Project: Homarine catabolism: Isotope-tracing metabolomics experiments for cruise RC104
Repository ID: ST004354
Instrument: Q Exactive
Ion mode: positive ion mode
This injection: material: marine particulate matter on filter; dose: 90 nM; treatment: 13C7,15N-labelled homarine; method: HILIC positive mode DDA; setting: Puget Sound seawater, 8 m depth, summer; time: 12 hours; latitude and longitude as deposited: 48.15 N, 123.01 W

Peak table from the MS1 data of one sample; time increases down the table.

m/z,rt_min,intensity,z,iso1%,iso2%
327.9931,15.13,1.0e4,-,-,-
316.9448,15.13,8.3e3,-,-,-
109.1014,15.13,7.7e3,-,-,-
88.1125,15.13,6.8e3,-,-,-
258.9544,15.15,2.9e4,-,-,-
473.9631,15.15,1.8e4,1,40,38
273.6530,15.15,1.4e4,-,-,-
257.9203,15.15,1.4e4,-,-,-
260.9874,15.15,1.4e4,-,-,-
406.9158,15.15,9.7e3,-,-,-
448.9142,15.15,7.7e3,-,-,-
102.5358,15.18,2.0e4,-,-,-
241.9428,15.18,1.5e4,-,-,-
86.0799,15.18,8.1e3,-,-,-
284.9667,15.20,1.3e4,-,-,-
159.0613,15.20,6.8e3,-,-,-
298.9469,15.22,1.7e4,-,-,-
286.0008,15.22,1.5e4,-,-,-
111.5410,15.22,1.2e4,-,-,-
142.0478,15.24,1.6e4,-,-,-
281.9352,15.27,1.3e4,-,-,-
229.1989,15.27,8.2e3,-,-,-
181.1625,15.27,7.2e3,-,-,-
450.9470,15.29,9.3e3,-,-,-
133.0972,15.29,8.3e3,-,-,-
340.9598,15.29,8.0e3,-,-,-
112.0953,15.29,7.8e3,-,-,-
199.1692,15.29,7.0e3,-,-,-
240.1422,15.29,6.9e3,-,-,-
163.5244,15.29,6.9e3,-,-,-
123.3941,15.32,1.1e4,-,-,-
143.0035,15.32,7.5e3,-,-,-
195.0250,15.34,2.0e4,-,-,-
141.0064,15.34,1.5e4,-,-,-
178.0824,15.34,7.3e3,-,-,-
135.0474,15.37,3.5e4,-,-,-
186.0165,15.37,7.9e3,-,-,-
159.0170,15.37,7.5e3,-,-,-
252.1438,15.37,7.4e3,-,-,-
209.0518,15.37,7.3e3,-,-,-
163.0752,15.37,7.0e3,-,-,-
168.0252,15.37,6.8e3,-,-,-
131.0815,15.39,7.5e3,-,-,-
489.9409,15.39,7.1e3,-,-,-
142.0479,15.41,1.5e4,-,-,-
120.0326,15.41,8.0e3,-,-,-
83.0391,15.41,7.3e3,-,-,-
341.9938,15.43,1.3e4,-,-,-
123.0151,15.43,8.6e3,-,-,-
73.0654,15.43,8.0e3,-,-,-
283.9700,15.46,7.5e3,-,-,-
165.0120,15.48,7.0e3,-,-,-
236.9529,15.48,6.7e3,-,-,-
117.1024,15.51,7.9e3,-,-,-
283.9537,15.51,7.1e3,-,-,-
125.0470,15.53,1.1e4,-,-,-
375.1158,15.53,6.7e3,-,-,-
308.0908,15.58,2.1e4,-,-,-
171.1855,15.58,7.4e3,-,-,-
203.1502,15.60,8.1e3,-,-,-
101.0349,15.60,6.8e3,-,-,-
301.9858,15.62,1.7e4,-,-,-
123.0655,15.62,8.5e3,-,-,-
167.0127,15.62,7.9e3,-,-,-
315.9983,15.62,7.3e3,-,-,-
142.1226,15.65,9.2e3,-,-,-
168.0253,15.65,7.3e3,-,-,-
340.9598,15.65,7.0e3,-,-,-
91.0295,15.67,2.7e4,-,-,-
179.0538,15.69,1.2e4,-,-,-
123.0152,15.69,7.7e3,-,-,-
112.0872,15.69,7.1e3,-,-,-
240.9855,15.69,7.0e3,-,-,-
165.0508,15.72,7.8e3,-,-,-
83.0177,15.74,8.9e3,-,-,-
158.9860,15.74,7.6e3,-,-,-
165.1466,15.74,6.9e3,-,-,-
91.5428,15.77,1.1e4,-,-,-
269.9737,15.77,1.0e4,-,-,-
222.9524,15.77,8.4e3,-,-,-
341.9938,15.79,8.3e3,-,-,-
144.0309,15.79,7.1e3,-,-,-
225.9840,15.79,6.8e3,-,-,-
158.0964,15.79,6.7e3,-,-,-
558.9174,15.81,8.0e3,-,-,-
131.0815,15.81,7.8e3,-,-,-
415.9811,15.81,7.2e3,-,-,-
74.5311,15.81,7.1e3,-,-,-
73.5323,15.84,3.8e4,-,-,-
196.9751,15.84,8.3e3,-,-,-
198.0091,15.86,3.5e4,-,-,-
175.1229,15.86,7.2e3,-,-,-
182.0338,15.89,1.3e4,-,-,-
183.0348,15.89,8.7e3,-,-,-
163.5244,15.89,7.1e3,-,-,-
140.0041,15.91,3.7e4,-,-,-
301.9884,15.91,1.5e4,-,-,-
142.0480,15.91,1.3e4,-,-,-
123.3940,15.91,1.3e4,-,-,-
164.6118,15.91,6.8e3,-,-,-
169.0469,15.91,6.7e3,-,-,-
168.0502,15.93,1.0e4,-,-,-
168.0253,15.93,9.4e3,-,-,-
123.0654,15.93,8.7e3,-,-,-
240.1422,15.93,7.3e3,-,-,-
176.0253,15.96,1.2e4,-,-,-
125.0470,15.96,9.4e3,-,-,-
252.1438,15.96,7.8e3,-,-,-
324.9674,15.96,7.3e3,-,-,-
426.9478,15.96,7.1e3,-,-,-
226.9765,15.96,7.0e3,-,-,-
153.0505,15.96,6.9e3,-,-,-
156.9825,15.98,2.1e4,-,-,-
123.0150,15.98,9.4e3,-,-,-
319.1136,15.98,8.6e3,-,-,-
123.3942,16.01,1.1e4,-,-,-
315.0033,16.01,7.6e3,-,-,-
88.1125,16.01,7.2e3,-,-,-
199.1885,16.03,6.7e3,-,-,-
112.0508,16.05,9.2e3,-,-,-
127.0866,16.05,8.1e3,-,-,-
294.9785,16.05,6.8e3,-,-,-
179.0636,16.08,7.8e3,-,-,-
226.1800,16.08,6.9e3,-,-,-
647.8830,16.10,8.0e3,-,-,-
165.1466,16.10,7.7e3,-,-,-
492.3231,16.10,7.0e3,-,-,-
86.0799,16.10,6.8e3,-,-,-
382.9579,16.10,6.7e3,-,-,-
77.0392,16.12,1.1e4,-,-,-
137.0559,16.12,8.4e3,-,-,-
111.5411,16.15,1.2e4,-,-,-
133.0635,16.15,6.8e3,-,-,-
375.1157,16.17,7.5e3,-,-,-
167.0613,16.20,9.8e3,-,-,-
284.9667,16.20,7.8e3,-,-,-
117.0661,16.20,7.2e3,-,-,-
309.9535,16.20,6.9e3,-,-,-
101.0349,16.22,8.1e3,-,-,-
74.0328,16.24,8.0e3,-,-,-
140.0167,16.24,7.4e3,-,-,-
243.0162,16.24,7.0e3,-,-,-
156.9825,16.27,2.7e4,-,-,-
142.0479,16.27,1.2e4,-,-,-
524.8961,16.27,9.3e3,-,-,-
243.2066,16.27,7.9e3,-,-,-
123.3941,16.31,1.0e4,-,-,-
142.0476,16.34,1.2e4,-,-,-
201.0011,16.34,1.0e4,-,-,-
329.9638,16.34,7.6e3,-,-,-
468.9047,16.34,7.5e3,-,-,-
247.9830,16.34,7.2e3,-,-,-
178.0823,16.34,7.0e3,-,-,-
198.1277,16.34,6.8e3,-,-,-
253.9521,16.36,6.7e3,-,-,-
558.9173,16.38,9.3e3,-,-,-
244.9344,16.38,8.1e3,-,-,-
111.5410,16.38,8.1e3,-,-,-
308.9901,16.41,6.9e3,-,-,-
88.0874,16.41,6.8e3,-,-,-
198.0091,16.46,3.5e4,-,-,-
453.9736,16.46,1.1e4,-,-,-
184.0372,16.46,9.2e3,-,-,-
663.8603,16.46,7.5e3,-,-,-
142.1225,16.46,7.2e3,-,-,-
280.9985,16.46,7.0e3,-,-,-
132.1019,16.48,9.6e3,-,-,-
512.8946,16.48,9.2e3,-,-,-
290.2686,16.48,7.3e3,-,-,-
123.3942,16.50,1.2e4,-,-,-
122.6880,16.50,1.2e4,-,-,-
241.9989,16.50,7.2e3,-,-,-
286.9852,16.50,6.9e3,-,-,-
123.0488,16.53,3.0e4,-,-,-
208.1695,16.53,7.0e3,-,-,-
156.9825,16.58,1.9e4,-,-,-
142.0479,16.58,1.4e4,-,-,-
256.9754,16.58,8.9e3,-,-,-
257.1526,16.58,8.0e3,-,-,-
163.0752,16.58,7.6e3,-,-,-
164.1279,16.58,7.0e3,-,-,-
198.0091,16.60,3.8e4,-,-,-
117.1137,16.60,8.1e3,-,-,-
101.0794,16.60,6.9e3,-,-,-
544.9373,16.60,6.8e3,-,-,-
116.0708,16.62,4.1e4,-,-,-
212.9857,16.62,2.7e4,-,-,-
74.5312,16.62,7.7e3,-,-,-
245.9684,16.65,7.5e3,-,-,-
118.1227,16.65,7.4e3,-,-,-
354.9775,16.65,6.9e3,-,-,-
189.1596,16.67,1.0e4,-,-,-
183.0806,16.67,8.9e3,-,-,-
100.0509,16.67,7.9e3,-,-,-
330.9750,16.67,7.1e3,-,-,-
181.1626,16.67,6.8e3,-,-,-
268.9769,16.69,8.5e3,-,-,-
203.9554,16.69,7.7e3,-,-,-
128.1433,16.72,9.9e3,-,-,-
196.0930,16.72,8.3e3,-,-,-
165.1465,16.72,7.6e3,-,-,-
259.0079,16.72,7.3e3,-,-,-
180.1089,16.72,7.0e3,-,-,-
135.0474,16.74,2.1e4,-,-,-
115.0868,16.74,1.2e4,-,-,-
558.9171,16.74,7.4e3,-,-,-
240.1421,16.74,7.2e3,-,-,-
123.0316,16.77,2.8e4,-,-,-
188.9232,16.79,8.9e3,-,-,-
167.0126,16.79,7.0e3,-,-,-
498.9144,16.81,1.1e4,-,-,-
113.0711,16.81,8.6e3,-,-,-
300.9651,16.81,8.1e3,-,-,-
134.0964,16.81,8.1e3,-,-,-
150.0266,16.81,8.1e3,-,-,-
73.0654,16.81,7.9e3,-,-,-
140.0148,16.84,2.0e4,-,-,-
86.0799,16.84,7.2e3,-,-,-
470.9376,16.86,9.0e3,-,-,-
434.9290,16.86,9.0e3,-,-,-
168.0252,16.86,7.3e3,-,-,-
175.1228,16.86,7.1e3,-,-,-
131.0815,16.86,6.8e3,-,-,-
141.0220,16.86,6.8e3,-,-,-
244.1904,16.88,7.0e3,-,-,-
374.9616,16.88,6.9e3,-,-,-
123.0551,16.88,6.8e3,-,-,-
123.0155,16.91,9.5e3,-,-,-
105.0743,16.91,8.8e3,-,-,-
375.1157,16.91,8.2e3,-,-,-
384.4025,16.91,7.9e3,-,-,-
290.2685,16.91,6.7e3,-,-,-
280.0018,16.93,6.7e3,-,-,-
111.5410,16.96,9.5e3,-,-,-
329.9636,16.96,7.3e3,-,-,-
452.9270,16.96,6.9e3,-,-,-
156.9824,16.98,2.0e4,-,-,-
253.9520,17.00,9.0e3,-,-,-
165.0507,17.00,8.0e3,-,-,-
142.1225,17.00,7.5e3,-,-,-
142.0477,17.03,1.3e4,-,-,-
119.0358,17.03,1.0e4,-,-,-
200.0341,17.03,8.3e3,-,-,-
88.1125,17.03,7.4e3,-,-,-
523.8951,17.05,1.5e4,-,-,-
543.9409,17.05,8.6e3,-,-,-
140.0167,17.05,8.5e3,-,-,-
256.9754,17.05,8.2e3,-,-,-
358.2007,17.05,8.0e3,-,-,-
123.0489,17.08,2.9e4,-,-,-
106.0378,17.08,9.4e3,-,-,-
178.0823,17.08,7.9e3,-,-,-
98.9887,17.08,7.1e3,-,-,-
183.0322,17.10,9.6e3,-,-,-
203.9554,17.10,7.5e3,-,-,-
437.9962,17.12,2.4e4,-,-,-
115.0602,17.12,1.1e4,-,-,-
196.9751,17.12,9.9e3,-,-,-
319.1142,17.12,8.5e3,-,-,-
109.1014,17.12,8.2e3,-,-,-
99.9709,17.15,8.7e3,-,-,-
199.1691,17.15,8.5e3,-,-,-
294.9784,17.15,7.4e3,-,-,-
120.0236,17.17,7.2e3,-,-,-
123.3941,17.20,1.1e4,-,-,-
137.0559,17.20,7.9e3,-,-,-
649.8810,17.20,7.5e3,-,-,-
375.1155,17.20,7.4e3,-,-,-
112.0871,17.20,6.9e3,-,-,-
101.0349,17.22,8.6e3,-,-,-
180.9974,17.22,7.0e3,-,-,-
240.9854,17.24,9.3e3,-,-,-
324.9674,17.24,7.6e3,-,-,-
105.0742,17.27,8.8e3,-,-,-
470.9376,17.27,8.0e3,-,-,-
131.0814,17.27,7.2e3,-,-,-
86.0798,17.27,7.1e3,-,-,-
98.9845,17.27,6.8e3,-,-,-
315.0032,17.29,8.7e3,-,-,-
123.0150,17.29,8.1e3,-,-,-
123.1122,17.29,7.5e3,-,-,-
301.9890,17.29,7.4e3,-,-,-
123.0489,17.31,3.1e4,-,-,-
142.0479,17.31,1.4e4,-,-,-
426.9479,17.31,7.1e3,-,-,-
195.1223,17.31,6.9e3,-,-,-
313.1430,17.34,1.2e4,-,-,-
244.9343,17.34,7.5e3,-,-,-
201.0298,17.34,7.1e3,-,-,-
123.3941,17.36,9.5e3,-,-,-
163.5244,17.36,7.1e3,-,-,-
223.0206,17.39,1.3e4,-,-,-
394.0062,17.39,8.2e3,-,-,-
74.5311,17.39,7.8e3,-,-,-
345.9154,17.39,7.6e3,-,-,-
198.1276,17.41,7.8e3,-,-,-
203.0064,17.44,1.5e4,-,-,-
125.0469,17.44,8.7e3,-,-,-
415.9809,17.46,8.2e3,-,-,-
648.8846,17.46,6.8e3,-,-,-
352.2589,17.48,1.1e4,-,-,-
269.9737,17.48,8.6e3,-,-,-
358.2007,17.48,7.9e3,-,-,-
117.0660,17.48,7.4e3,-,-,-
284.0033,17.48,7.0e3,-,-,-
747.8304,17.48,6.8e3,-,-,-
198.0091,17.50,3.5e4,-,-,-
153.0505,17.50,8.7e3,-,-,-
216.0051,17.50,7.7e3,-,-,-
109.1014,17.50,7.4e3,-,-,-
98.9887,17.50,6.9e3,-,-,-
301.9866,17.53,2.0e4,-,-,-
503.9106,17.53,9.5e3,-,-,-
110.0603,17.53,7.6e3,-,-,-
222.9523,17.55,1.1e4,-,-,-
416.9774,17.55,7.1e3,-,-,-
112.0871,17.58,7.6e3,-,-,-
254.9986,17.60,1.0e4,-,-,-
97.0400,17.60,1.0e4,-,-,-
226.1800,17.60,7.5e3,-,-,-
317.0778,17.60,7.2e3,-,-,-
286.9851,17.60,7.1e3,-,-,-
123.3940,17.62,1.1e4,-,-,-
91.5428,17.62,1.1e4,-,-,-
74.0329,17.62,7.9e3,-,-,-
359.1381,17.62,7.4e3,-,-,-
142.0480,17.65,1.7e4,-,-,-
141.0063,17.65,1.3e4,-,-,-
132.1019,17.65,1.2e4,-,-,-
252.1438,17.65,1.0e4,-,-,-
344.9550,17.65,9.6e3,-,-,-
375.1156,17.65,9.0e3,-,-,-
123.0551,17.65,8.5e3,-,-,-
181.1625,17.65,7.3e3,-,-,-
183.0806,17.65,6.9e3,-,-,-
239.9883,17.65,6.8e3,-,-,-
243.2064,17.65,6.7e3,-,-,-
272.1423,17.67,2.0e4,-,-,-
294.9784,17.67,7.8e3,-,-,-
309.9535,17.67,7.4e3,-,-,-
214.9020,17.67,7.3e3,-,-,-
236.0737,17.70,1.4e4,-,-,-
178.0823,17.70,8.2e3,-,-,-
187.1262,17.70,7.9e3,-,-,-
544.9373,17.70,7.2e3,-,-,-
191.9570,17.70,7.2e3,-,-,-
74.5311,17.70,6.9e3,-,-,-
280.9985,17.72,8.3e3,-,-,-
140.0167,17.72,7.7e3,-,-,-
156.9825,17.74,2.4e4,-,-,-
113.0711,17.74,1.0e4,-,-,-
354.9772,17.74,7.6e3,-,-,-
198.0091,17.77,3.7e4,-,-,-
242.9955,17.77,9.9e3,-,-,-
181.9941,17.77,8.6e3,-,-,-
99.0556,17.77,7.5e3,-,-,-
158.9859,17.81,7.4e3,-,-,-
524.8961,17.83,8.5e3,-,-,-
142.0037,17.86,1.0e4,-,-,-
131.0815,17.86,7.6e3,-,-,-
123.3942,17.91,1.0e4,-,-,-
301.9516,17.91,9.3e3,-,-,-
162.1276,17.91,8.7e3,-,-,-
181.1625,17.91,7.9e3,-,-,-
229.0720,17.91,7.4e3,-,-,-
268.9768,17.91,7.3e3,-,-,-
164.6117,17.93,7.5e3,-,-,-
163.5244,17.93,7.4e3,-,-,-
648.8841,17.93,7.3e3,-,-,-
86.0799,17.93,7.0e3,-,-,-
201.0011,17.96,1.0e4,-,-,-
222.1122,17.96,6.7e3,-,-,-
261.9458,18.00,1.2e4,-,-,-
115.0601,18.00,1.1e4,-,-,-
260.0010,18.00,8.7e3,-,-,-
137.0559,18.00,7.0e3,-,-,-
238.9505,18.00,7.0e3,-,-,-
102.0665,18.00,6.9e3,-,-,-
253.9520,18.05,9.8e3,-,-,-
468.9045,18.05,8.1e3,-,-,-
123.0660,18.05,8.0e3,-,-,-
290.2685,18.05,7.9e3,-,-,-
111.5410,18.08,8.6e3,-,-,-
117.0660,18.08,8.2e3,-,-,-
309.9534,18.08,7.0e3,-,-,-
420.3314,18.08,6.8e3,-,-,-
436.3415,18.08,6.7e3,-,-,-
100.0509,18.10,7.0e3,-,-,-
90.5263,18.12,2.4e4,-,-,-
663.8603,18.12,7.7e3,-,-,-
324.9674,18.12,6.7e3,-,-,-
239.9638,18.15,2.0e4,-,-,-
396.3942,18.15,8.9e3,-,-,-
123.0151,18.15,8.6e3,-,-,-
109.1014,18.15,6.7e3,-,-,-
438.9972,18.17,1.3e4,-,-,-
99.9709,18.17,8.0e3,-,-,-
243.0162,18.17,7.5e3,-,-,-
156.9824,18.19,2.4e4,-,-,-
137.9801,18.19,1.4e4,-,-,-
